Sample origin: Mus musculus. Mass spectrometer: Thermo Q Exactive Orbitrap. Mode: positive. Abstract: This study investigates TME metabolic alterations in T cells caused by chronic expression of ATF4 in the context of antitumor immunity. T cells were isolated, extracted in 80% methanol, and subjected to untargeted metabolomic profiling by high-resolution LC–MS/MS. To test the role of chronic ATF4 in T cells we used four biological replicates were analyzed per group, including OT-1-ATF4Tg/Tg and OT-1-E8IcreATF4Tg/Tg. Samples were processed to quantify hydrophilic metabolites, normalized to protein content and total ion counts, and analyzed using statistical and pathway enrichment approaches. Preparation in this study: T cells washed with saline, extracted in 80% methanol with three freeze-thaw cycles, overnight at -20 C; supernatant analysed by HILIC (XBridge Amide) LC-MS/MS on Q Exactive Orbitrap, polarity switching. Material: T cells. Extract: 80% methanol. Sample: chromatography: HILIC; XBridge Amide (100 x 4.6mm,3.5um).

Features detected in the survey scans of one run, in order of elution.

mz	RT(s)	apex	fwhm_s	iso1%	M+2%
84.0574	318	5.6e4	139	-	-
83.0578	318	5.0e4	83	-	-
319.1150	318	2.9e4	50	-	-
285.2897	318	2.4e4	10	-	-
193.1334	318	2.2e4	114	-	-
282.3153	318	2.2e4	15	-	-
93.0447	318	1.7e4	38	-	-
201.1233	318	1.6e4	14	-	-
326.3777	320	1.9e5	12	24	-
551.2438	320	3.1e4	9	-	-
460.4120	320	2.7e4	10	-	-
299.3498	320	2.7e4	14	-	-
304.1668	320	2.5e4	26	-	-
244.2633	320	2.5e4	17	-	-
134.1175	320	2.0e4	10	-	-
80.0369	320	1.9e4	57	-	-
132.1426	320	1.9e4	64	-	-
508.5807	320	1.7e4	47	-	-
127.0502	320	1.6e4	15	-	-
168.0654	322	1.9e4	36	-	-
270.3153	324	3.4e5	12	20	-
132.1193	325	6.4e4	36	-	-
170.8542	325	4.2e4	59	-	-
233.1282	325	2.0e4	123	-	-
286.2374	325	1.6e4	12	-	-
228.2685	327	1.2e5	9	-	-
148.9610	327	1.1e5	38	-	-
242.2840	327	9.9e4	10	-	-
234.9169	327	9.5e4	98	-	-
524.3713	327	8.7e4	7	-	-
161.0919	327	8.2e4	48	-	-
147.0764	327	6.0e4	46	-	-
161.9927	327	4.4e4	55	-	-
356.2085	327	3.9e4	10	-	-
409.1428	327	3.6e4	24	-	-
214.1183	327	3.5e4	90	-	-
132.9872	327	3.5e4	34	-	-
220.9411	327	3.4e4	98	-	-
166.9506	327	3.2e4	67	-	-
298.1856	327	3.0e4	81	-	-
356.3879	327	2.7e4	9	-	-
522.5965	327	2.4e4	69	-	-
438.2971	327	2.3e4	9	-	-
160.1159	327	2.0e4	14	-	-
159.0996	327	2.0e4	71	-	-
142.1225	327	1.7e4	10	-	-
416.2122	327	1.6e4	45	-	-
205.0970	327	1.6e4	21	-	-
344.2271	327	1.6e4	7	-	-
298.3101	329	1.6e5	9	19	-
207.1127	329	1.1e5	26	-	-
164.9350	329	1.1e5	34	-	-
324.2628	329	7.6e4	9	-	-
324.2229	329	7.3e4	7	-	-
324.2589	329	5.7e4	7	-	-
522.3550	329	4.0e4	9	-	-
175.0864	329	3.5e4	136	-	-
245.1858	329	2.1e4	36	-	-
184.1331	329	2.0e4	57	-	-
262.7581	329	1.8e4	10	-	-
168.0910	329	1.7e4	14	-	-
79.0416	329	1.7e4	26	-	-
138.9382	330	1.6e5	104	-	-
170.0810	330	1.6e5	34	10	-
272.1853	330	1.1e5	14	-	-
565.4537	330	4.7e4	12	-	-
163.0267	330	3.7e4	47	-	-
300.9458	330	3.5e4	93	-	-
192.0395	330	1.8e4	33	-	-
65.0193	330	1.7e4	43	-	-
186.0275	330	1.7e4	26	-	-
130.0863	332	3.9e5	76	9	-
496.3395	332	1.9e5	10	30	-
476.4067	332	5.1e4	9	-	-
296.1997	332	2.8e4	12	-	-
186.8281	332	2.7e4	78	-	-
244.1188	332	2.5e4	102	-	-
207.1855	332	2.3e4	12	-	-
284.9720	332	2.0e4	41	-	-
320.7162	332	1.7e4	38	-	-
370.3672	332	1.7e4	9	-	-
200.2371	334	1.4e5	9	-	-
301.2845	334	8.1e4	12	-	-
270.2788	334	5.5e4	7	-	-
482.3233	334	4.1e4	7	-	-
502.2921	334	2.5e4	16	-	-
297.2896	334	2.2e4	19	-	-
300.3255	336	9.0e4	10	24	-
388.2376	336	5.2e4	9	-	-
132.0965	337	1.6e5	28	-	-
118.0818	337	3.8e4	53	-	-
236.9150	337	2.7e4	97	-	-
374.2219	339	6.2e4	9	-	-
360.2010	339	3.9e4	55	-	-
371.2284	339	3.3e4	21	-	-
230.2475	339	2.5e4	24	-	-
147.0537	339	2.4e4	107	-	-
202.1435	339	2.3e4	81	-	-
132.0611	339	2.1e4	90	-	-
312.2890	339	2.0e4	10	-	-
